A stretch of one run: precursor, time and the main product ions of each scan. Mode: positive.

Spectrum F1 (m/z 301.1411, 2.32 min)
>30%: [301.1414]
5-30%: [62.0126, 164.9208, 221.8742, 267.7296]

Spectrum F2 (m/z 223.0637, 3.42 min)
>30%: [149.0235, 177.0548]
5-30%: [223.0637]
<5%: [71.9419, 132.0294, 177.1635, 187.0576]

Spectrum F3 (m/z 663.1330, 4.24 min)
>30%: [365.1052, 527.1585]
5-30%: [56.0129, 64.9482, 104.9839, 200.0361, 208.9052, 252.0474, 259.1525, 272.0706, 457.8310, 598.6045]

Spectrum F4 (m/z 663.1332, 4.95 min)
>30%: [365.1055, 527.1588]
5-30%: [114.0501, 117.8644, 233.9002, 340.0156, 429.8510, 440.2989, 475.1882, 602.0273, 648.2982, 656.2661]

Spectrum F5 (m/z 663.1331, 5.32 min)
>30%: [365.1054, 527.1583]
5-30%: [64.9903, 80.1161, 316.3179, 448.9233, 597.4514]

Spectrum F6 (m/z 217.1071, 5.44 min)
>30%: [111.1169, 155.0703, 173.0811, 217.1057]
5-30%: [69.0700, 89.0599, 101.0599, 111.0443, 129.0547, 199.0967]
<5%: [80.9478, 83.0493, 129.1277, 135.0031]

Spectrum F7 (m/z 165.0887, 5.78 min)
>30%: [119.0857, 147.0807, 165.0889]
5-30%: [62.9819, 109.1014, 119.0814, 121.1018, 121.1377, 137.0961, 147.0502]

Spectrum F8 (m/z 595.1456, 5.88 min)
>30%: [365.1055, 527.1584]
5-30%: [365.0819]
<5%: [54.9725, 88.9459, 111.0525, 146.1797, 170.0638]

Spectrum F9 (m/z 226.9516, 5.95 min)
>30%: [90.9768]
5-30%: [158.9640, 160.9245, 163.9223, 172.0157, 179.0043, 197.0154, 209.0152, 220.0518]

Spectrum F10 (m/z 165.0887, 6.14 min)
>30%: [84.9598, 102.9703, 119.0016, 123.9549, 137.0123, 146.9443, 146.9966]
5-30%: [56.9650, 84.9440, 100.9388, 119.0857, 120.9810, 141.9655, 165.0899]

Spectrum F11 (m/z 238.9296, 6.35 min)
>30%: [238.9298]
5-30%: [119.0856, 196.9191, 229.8937]
<5%: [123.0859, 180.8492]

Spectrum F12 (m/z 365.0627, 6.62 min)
>30%: [152.0567, 153.0601]
5-30%: [153.0538]
<5%: [97.0284, 98.0318]

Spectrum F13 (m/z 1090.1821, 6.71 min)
>30%: [152.0568, 364.0653]
5-30%: [727.1227]
<5%: [153.0408, 174.0391, 386.0467]

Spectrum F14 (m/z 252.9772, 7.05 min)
>30%: [120.9567, 137.9833]
5-30%: [98.9841, 138.9671, 141.0545, 172.9785, 197.1174, 199.8908, 221.2322, 221.2432, 240.9610]
<5%: [74.8903, 214.9786, 235.9351]

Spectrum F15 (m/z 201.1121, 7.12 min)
>30%: [57.0702, 95.0856, 101.0598, 111.0441, 129.0547, 141.0911, 147.0652, 155.0340, 177.9564]
5-30%: [55.0546, 81.0699, 109.1012, 155.9752, 201.1115]

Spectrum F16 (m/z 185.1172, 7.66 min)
>30%: [69.0700, 83.0856, 97.1013, 107.0856, 121.1013, 139.1118, 149.0963, 149.1326, 161.9731, 167.1068, 167.1431, 185.1151]
5-30%: [109.1012, 125.0962]

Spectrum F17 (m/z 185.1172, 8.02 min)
>30%: [69.0700, 83.0856, 93.0700, 97.1013, 107.0856, 121.1013, 125.0963, 139.1119, 149.0962, 149.1326, 161.9731, 167.1068, 167.1432, 185.1153]

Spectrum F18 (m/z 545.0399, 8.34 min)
>30%: [156.0115, 256.0210, 290.0264]
5-30%: [108.0445, 117.0119]
<5%: [80.0643, 90.9902, 101.0171, 108.9134, 140.0178, 164.0596, 336.2899]

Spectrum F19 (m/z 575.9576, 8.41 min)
>30%: [140.0166, 477.9646, 575.9583]
5-30%: [108.0445, 124.0219, 156.0113, 190.0436, 272.9771, 338.9547, 355.9586, 356.9647, 419.9457, 436.9482, 437.9564]

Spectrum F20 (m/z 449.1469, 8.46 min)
>30%: [255.0670, 273.0775]
5-30%: [449.1473]
<5%: [237.0561]

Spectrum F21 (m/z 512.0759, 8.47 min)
>30%: [156.0115, 157.0152, 256.0211, 257.0244]
5-30%: [92.0496, 108.0445, 109.0480, 317.9965, 494.0660]
<5%: [101.0170, 215.0754, 215.0885]

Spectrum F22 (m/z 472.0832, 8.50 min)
>30%: [278.0031, 296.0320]
5-30%: [280.0002, 310.0112]
<5%: [91.9177, 156.0116, 180.0641, 195.0873, 210.8638, 215.8158, 221.2184, 256.0201, 295.0239, 314.0423]

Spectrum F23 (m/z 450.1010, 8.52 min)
>30%: [257.0626, 275.0732]
5-30%: [156.0115, 157.0150, 256.0209, 257.0248]
<5%: [108.0444, 195.0882, 255.0666, 273.0782, 274.0806]

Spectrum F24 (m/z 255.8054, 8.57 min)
>30%: [156.0115]
5-30%: [92.0495, 108.0444]
<5%: [101.0169]

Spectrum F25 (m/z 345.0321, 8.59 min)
>30%: [182.0840, 281.0858]
5-30%: [105.0118, 108.0445, 125.0295, 133.0067, 146.9682, 156.0114, 157.0193, 181.0761, 183.0918, 185.0712, 197.0710, 199.0865]

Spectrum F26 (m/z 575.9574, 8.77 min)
>30%: [140.0166, 477.9636, 575.9580]
5-30%: [108.0444, 124.0216, 156.0116, 220.7971, 338.9544, 355.9568, 356.9648, 373.9935, 419.9455, 436.9478, 437.9560]

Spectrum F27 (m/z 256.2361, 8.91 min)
>30%: [156.0114]
5-30%: [92.0495, 108.0444]
<5%: [101.0168]

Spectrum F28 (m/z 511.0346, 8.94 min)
>30%: [156.0114, 256.0210]
5-30%: [108.0445]
<5%: [92.0496, 101.0170]

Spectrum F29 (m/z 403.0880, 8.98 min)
>30%: [105.0336, 162.0551, 295.1026, 383.0819]
5-30%: [134.0602, 224.0298, 242.0406, 253.0567, 300.0817, 339.0921, 344.0709, 346.0670]
<5%: [198.0508, 375.0931]

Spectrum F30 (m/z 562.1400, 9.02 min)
>30%: [295.1024, 339.0922, 383.0818]
<5%: [355.0872]

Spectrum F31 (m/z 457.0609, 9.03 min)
>30%: [105.0335, 278.0028]
5-30%: [180.0656, 202.0475]
<5%: [121.9912, 162.0553, 219.0641, 219.0755, 260.2318, 358.3834]

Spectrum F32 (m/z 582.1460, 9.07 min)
>30%: [105.0335, 383.0816]
5-30%: [134.0600, 156.0108, 162.0550, 224.0293, 295.1024, 339.0921, 340.7932, 344.0709, 346.0665, 357.0822, 403.0875, 421.0506]

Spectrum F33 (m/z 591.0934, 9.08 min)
>30%: [328.0506, 340.0507]
5-30%: [105.0336, 219.0217, 225.0083, 282.0449, 286.0396, 296.0611, 310.0399, 323.0480, 324.0546, 341.0584, 368.0452, 412.0346]

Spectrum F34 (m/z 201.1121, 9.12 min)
>30%: [57.0702, 95.0856, 101.0598, 109.1011, 111.0442, 129.0547, 147.0652]
5-30%: [55.0546, 81.0701, 83.0493, 123.1168, 155.9749, 177.9567, 201.1121]

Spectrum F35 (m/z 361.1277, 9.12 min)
>30%: [105.0336, 106.0369]
5-30%: [107.0374, 107.0404, 180.0657, 181.0690, 182.0709]
<5%: [156.0116, 347.0173]

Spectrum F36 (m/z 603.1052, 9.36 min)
>30%: [105.0336, 118.0652, 336.0675, 354.0779, 424.0477]
5-30%: [134.0600, 162.0551, 219.0241, 237.0200, 262.9994, 277.0154, 367.0248, 368.0569, 380.0565]

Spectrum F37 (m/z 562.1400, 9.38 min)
>30%: [295.1024, 339.0921, 383.0818]
<5%: [355.0862]

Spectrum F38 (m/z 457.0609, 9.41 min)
>30%: [105.0336, 180.0655, 278.0027]
5-30%: [277.9866]
<5%: [51.0592, 81.9821, 110.0399, 162.0550, 202.0470, 308.0199, 365.9921]

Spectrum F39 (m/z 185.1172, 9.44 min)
>30%: [55.0546, 69.0700, 83.0856, 97.1013, 107.0856, 121.1013, 125.0962, 139.1119, 149.0962, 149.1327, 161.9730, 167.1068, 167.1433, 185.1154]

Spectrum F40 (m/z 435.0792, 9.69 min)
>30%: [156.0114, 256.0210]
5-30%: [87.0011, 108.0443, 188.0693, 216.1699]
<5%: [62.0398, 71.9395, 86.1150]

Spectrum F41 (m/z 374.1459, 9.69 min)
>30%: [195.0878]
5-30%: [91.0575, 138.0664, 287.0071, 288.0061, 358.0682]
<5%: [73.0468, 92.0570, 92.0607, 93.0542, 105.0336, 286.0092, 306.0185, 356.0691]

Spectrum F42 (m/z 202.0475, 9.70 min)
>30%: [202.0475]
5-30%: [102.0632, 161.9730, 167.1068]
<5%: [69.0699, 106.9193, 107.0857, 118.9546, 123.0280, 156.8715, 167.1431, 183.8242, 185.1534, 189.9498]

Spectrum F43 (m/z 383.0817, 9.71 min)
>30%: [295.1022, 339.0920, 383.0818]
<5%: [196.0552, 216.0916, 339.0685]

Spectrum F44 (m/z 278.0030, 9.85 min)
>30%: [105.0336, 278.0031]
5-30%: [134.0602, 162.0550, 194.0668, 196.0548, 212.0772, 218.1560, 222.0713, 234.0710, 236.1731, 256.8932]
<5%: [75.0850, 242.7619]

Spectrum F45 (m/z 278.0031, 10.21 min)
>30%: [105.0336, 278.0028]
5-30%: [64.0422, 89.9601, 105.9259, 155.9412, 162.0548, 201.9854, 212.0765, 222.0700, 222.1237, 236.1722]
<5%: [100.9176, 251.9955]

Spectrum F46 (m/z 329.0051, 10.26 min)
>30%: [98.9843]
5-30%: [116.9948, 174.9923, 176.9895]
<5%: [150.1367, 186.9656, 251.0011, 252.9969]

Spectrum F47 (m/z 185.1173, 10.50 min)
>30%: [69.0700, 83.0856, 97.1013, 107.0856, 121.1013, 125.0962, 139.1118, 149.0963, 149.1326, 161.9732, 167.1069, 167.1431, 185.1153]
5-30%: [109.1014]

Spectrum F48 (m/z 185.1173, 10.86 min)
>30%: [69.0700, 83.0855, 97.1013, 107.0856, 121.1012, 125.0962, 139.1118, 149.0962, 149.1326, 161.9730, 167.1067, 167.1431, 185.1153]
5-30%: [109.1012]

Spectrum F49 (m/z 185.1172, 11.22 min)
>30%: [69.0700, 83.0856, 97.1013, 107.0856, 121.1013, 125.0234, 125.0962, 139.0392, 139.1119, 149.0963, 149.1326, 167.1068, 167.1432, 185.1153]

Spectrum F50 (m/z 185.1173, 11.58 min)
>30%: [69.0700, 83.0856, 97.1013, 107.0856, 121.1013, 125.0235, 139.0391, 139.1118, 149.0963, 149.1327, 167.1068, 167.1431, 185.1152]
5-30%: [125.0963]

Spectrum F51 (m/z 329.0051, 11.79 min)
>30%: [98.9843]
5-30%: [116.9948, 174.9924, 176.9892]
<5%: [91.9037, 109.1014, 167.8420, 190.1409, 213.9320, 221.2428, 221.2530, 248.7941, 300.3559]

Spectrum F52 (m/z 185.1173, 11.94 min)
>30%: [69.0700, 83.0856, 97.1013, 107.0856, 109.1012, 121.1012, 125.0234, 125.0962, 139.1118, 149.0963, 149.1326, 167.1068, 167.1432, 185.1153]

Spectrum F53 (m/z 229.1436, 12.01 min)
>30%: [229.1417]
5-30%: [55.0545, 57.0702, 71.0492, 83.0856, 89.0600, 95.0856, 101.0598, 109.1012, 123.0804, 129.0546, 141.0911, 147.0654, 183.1383]

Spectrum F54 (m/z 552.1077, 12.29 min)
>30%: [209.9975, 211.9767, 242.0238, 330.0550, 358.0498]
5-30%: [178.9795, 179.9871, 183.9822, 191.9870, 193.9670, 194.0027, 196.9897, 224.0133, 270.0191]

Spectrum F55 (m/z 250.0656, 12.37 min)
>30%: [197.0391, 199.0550, 227.0496]
5-30%: [118.0415, 167.0284, 181.0442, 185.0391, 215.0496, 227.0353, 245.0605]
<5%: [97.0076, 150.0631, 169.0442, 250.0654]

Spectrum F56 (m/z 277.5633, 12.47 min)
>30%: [121.0649, 149.0599, 211.0054]
5-30%: [122.0684, 150.0633, 178.9789, 180.9947, 192.9948, 196.9897, 212.0088, 235.1695, 239.0007]
<5%: [91.0544, 162.9842]

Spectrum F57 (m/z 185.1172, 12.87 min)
>30%: [69.0700, 83.0856, 107.0856, 121.1012, 139.1118, 149.1326, 167.1067, 167.1431, 185.1151]
5-30%: [97.0649, 97.1012, 109.1012, 125.0962, 149.0961]

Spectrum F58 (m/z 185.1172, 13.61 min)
>30%: [69.0700, 83.0856, 97.1012, 107.0856, 121.1012, 125.0961, 139.1118, 149.0962, 149.1326, 167.1067, 167.1432, 185.1151]
5-30%: [55.0545, 123.1169]

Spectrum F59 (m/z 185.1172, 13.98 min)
>30%: [69.0700, 83.0856, 97.1013, 107.0856, 121.1012, 139.1118, 149.0962, 149.1326, 167.1068, 167.1431, 185.1153]
5-30%: [55.0545, 109.1012, 125.0963]

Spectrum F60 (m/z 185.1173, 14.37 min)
>30%: [69.0700, 83.0856, 97.0648, 97.1013, 107.0856, 121.1013, 139.1119, 149.0963, 149.1327, 167.1068, 167.1432, 185.1154]
5-30%: [123.1169, 125.0963]

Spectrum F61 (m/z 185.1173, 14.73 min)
>30%: [69.0700, 83.0856, 97.0649, 97.1013, 107.0856, 109.1013, 121.1013, 125.0962, 139.1119, 149.0962, 149.1326, 167.1068, 167.1432, 185.1154]

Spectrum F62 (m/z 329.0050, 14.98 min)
>30%: [98.9842]
5-30%: [116.9948, 174.9923, 176.9890, 229.1048, 252.9978]
<5%: [53.9754, 82.0717, 172.8783, 217.8711, 224.8291, 228.0559, 248.1092, 275.0768]

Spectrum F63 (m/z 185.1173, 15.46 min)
>30%: [55.0546, 69.0700, 83.0856, 97.1013, 107.0856, 121.1013, 125.0962, 139.1119, 149.0962, 149.1326, 167.1069, 167.1432, 185.1152]
5-30%: [97.0649]

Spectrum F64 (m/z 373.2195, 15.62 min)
>30%: [373.2196]
5-30%: [91.0574, 285.0100, 287.0066, 357.0676]
<5%: [73.0469, 93.0542, 214.7913, 270.9752, 286.0096, 301.0597, 303.0203, 305.0171, 355.0698]

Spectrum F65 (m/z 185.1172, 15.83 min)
>30%: [69.0700, 83.0856, 97.1013, 107.0856, 121.1012, 139.1119, 149.1326, 167.1068, 167.1432, 185.1152]
5-30%: [93.0699, 97.0649, 109.1012, 149.0962]

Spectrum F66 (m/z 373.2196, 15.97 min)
>30%: [91.0574, 287.0065, 357.0674, 373.2198]
5-30%: [73.0468, 92.0607, 93.0544, 285.0097, 286.0096, 301.0594, 303.0208, 305.0178, 355.0707]
<5%: [92.0569]

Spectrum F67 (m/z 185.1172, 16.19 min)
>30%: [69.0700, 83.0856, 97.1013, 107.0856, 121.1013, 139.1120, 149.0962, 149.1326, 167.1068, 167.1432, 185.1152]
5-30%: [55.0546, 109.1012, 125.0961]

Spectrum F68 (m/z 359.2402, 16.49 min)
>30%: [359.2403]
5-30%: [91.0574, 160.0970, 220.7729]
<5%: [54.0155, 68.0384, 70.9053, 83.0170, 110.8819, 150.0739, 286.0831, 287.2958, 334.8311, 341.0204]

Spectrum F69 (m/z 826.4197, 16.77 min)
>30%: [453.3365, 454.3398, 455.3430, 456.3459]
5-30%: [472.3508, 473.3540]
<5%: [121.1014, 149.1328, 175.1485, 217.1588, 408.3344, 436.3290, 471.3467, 474.3560]

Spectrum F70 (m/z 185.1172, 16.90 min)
>30%: [69.0701, 83.0856, 97.1014, 107.0857, 121.1014, 139.1119, 149.0963, 149.1327, 167.1069, 167.1434, 185.1153]
5-30%: [93.0700, 97.0650, 109.1013]

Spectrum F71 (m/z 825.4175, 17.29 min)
>30%: [453.3364, 454.3399, 455.3429]
5-30%: [95.0856, 189.1638, 217.1590, 235.1695, 435.3272, 436.3302]
<5%: [149.1327, 175.1481, 218.1624, 437.3315, 472.3502]

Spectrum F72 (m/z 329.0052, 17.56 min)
>30%: [98.9843]
5-30%: [71.9053, 157.9613, 174.9922, 176.9899, 212.9687]
<5%: [53.0323, 71.9443, 84.9814, 138.1800, 158.1353, 269.7554, 278.8901]

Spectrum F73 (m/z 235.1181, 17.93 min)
>30%: [169.0348, 235.1182]
5-30%: [151.0242]
<5%: [179.1068, 217.1074]

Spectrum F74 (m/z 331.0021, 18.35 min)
>30%: [98.9842]
5-30%: [116.9948, 174.9923, 176.9892, 252.9971]
<5%: [100.9886, 108.0445, 254.9950]

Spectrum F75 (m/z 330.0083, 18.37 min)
>30%: [98.9842]
5-30%: [116.9948, 174.9925, 175.9958, 176.9892]
<5%: [70.9036, 78.9547, 99.9884, 136.9806, 149.0723, 177.9927, 206.0821, 220.8237, 254.0013]

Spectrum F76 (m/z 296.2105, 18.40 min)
>30%: [137.0599, 138.0632, 139.0652]
<5%: [123.1168, 158.1541, 170.1546, 172.1606, 296.2115]

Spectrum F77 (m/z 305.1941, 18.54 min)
>30%: [137.0598, 138.0630]
5-30%: [52.9085, 63.9511, 65.0710, 70.9735, 73.9402, 79.9038, 81.9015, 115.9993, 191.1119, 221.9086, 287.8666]

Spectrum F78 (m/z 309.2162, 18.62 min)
>30%: [137.0598, 138.0632, 139.0640, 140.0672]
5-30%: [216.0920, 309.2154]
<5%: [59.0494, 170.1535, 182.1543, 183.1574, 184.1604, 196.1487, 271.9396]

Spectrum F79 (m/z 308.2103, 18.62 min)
>30%: [137.0599, 138.0632, 139.0640]
<5%: [171.1571, 182.1542, 183.1572, 184.1604, 216.2478, 308.2125]

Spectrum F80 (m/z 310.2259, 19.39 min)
>30%: [137.0599, 138.0632, 139.0643]
<5%: [173.1733, 184.1699, 185.1730, 186.1764]

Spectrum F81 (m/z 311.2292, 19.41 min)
>30%: [137.0599, 138.0632, 139.0642, 140.0672]
5-30%: [185.1734, 217.0188]
<5%: [173.1731, 186.1762, 187.1782, 217.0297, 311.2315]

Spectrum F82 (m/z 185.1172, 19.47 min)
>30%: [69.0700, 83.0855, 107.0856, 121.1013, 139.1119, 167.1068, 185.1150]
5-30%: [93.0699, 97.1013, 117.9797, 125.0961, 149.0964, 149.1326, 167.1433]

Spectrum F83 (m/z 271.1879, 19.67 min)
>30%: [271.1883]
5-30%: [219.1372, 229.2164]
<5%: [51.0584, 57.0701, 67.8898, 78.9603, 85.1013, 103.0754, 140.9286, 166.0969, 219.1262, 221.9868]

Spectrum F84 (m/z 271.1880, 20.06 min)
>30%: [271.1883]
5-30%: [219.0677]
<5%: [69.0700, 81.0701, 117.0907, 209.0231, 229.2156, 248.2512]

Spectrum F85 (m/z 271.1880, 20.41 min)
>30%: [271.1881]
5-30%: [216.7858]
<5%: [51.9788, 160.1342, 229.2165, 248.3107]

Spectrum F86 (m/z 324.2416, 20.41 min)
>30%: [137.0598, 138.0632, 139.0648]
<5%: [101.0596, 198.1853, 199.1889, 200.1919]

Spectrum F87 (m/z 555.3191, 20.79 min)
>30%: [289.1540]
5-30%: [65.0713, 114.9888, 180.1301, 217.7626, 217.7748, 244.8022, 296.0216, 329.9685, 495.2950, 555.3137]
<5%: [88.0265]

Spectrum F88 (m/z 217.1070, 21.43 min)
>30%: [173.0809, 217.1055]
5-30%: [69.0700, 89.0597, 111.0441, 111.1169, 129.0544, 155.0703]
<5%: [83.0492, 101.0598, 125.0964, 129.1275, 199.0965, 203.1278]

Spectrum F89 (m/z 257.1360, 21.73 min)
>30%: [257.1362]
5-30%: [95.0855, 156.0111, 157.0148, 221.2614]
<5%: [67.9941, 87.9248, 108.9734, 156.9266]

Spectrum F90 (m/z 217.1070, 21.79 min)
>30%: [217.1052]
5-30%: [69.0700, 111.0441, 111.1169, 155.0704, 173.0810]
<5%: [89.0597, 97.1012, 101.0597, 125.0961, 129.0548, 129.1272, 199.0964, 203.1279]

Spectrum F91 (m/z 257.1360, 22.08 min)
>30%: [257.1362]
5-30%: [157.0148]
<5%: [97.1014, 97.1213, 156.0113, 184.8755, 221.2477, 254.8721]

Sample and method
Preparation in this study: PPL solid-phase extraction of DOM; reversed-phase LC-MS/MS, mostly positive mode, on Orbitrap instruments (Q Exactive, Q Exactive HF, LTQ Orbitrap Elite, ID-X).
Method: laboratory 24
Run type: pooled QC
Study: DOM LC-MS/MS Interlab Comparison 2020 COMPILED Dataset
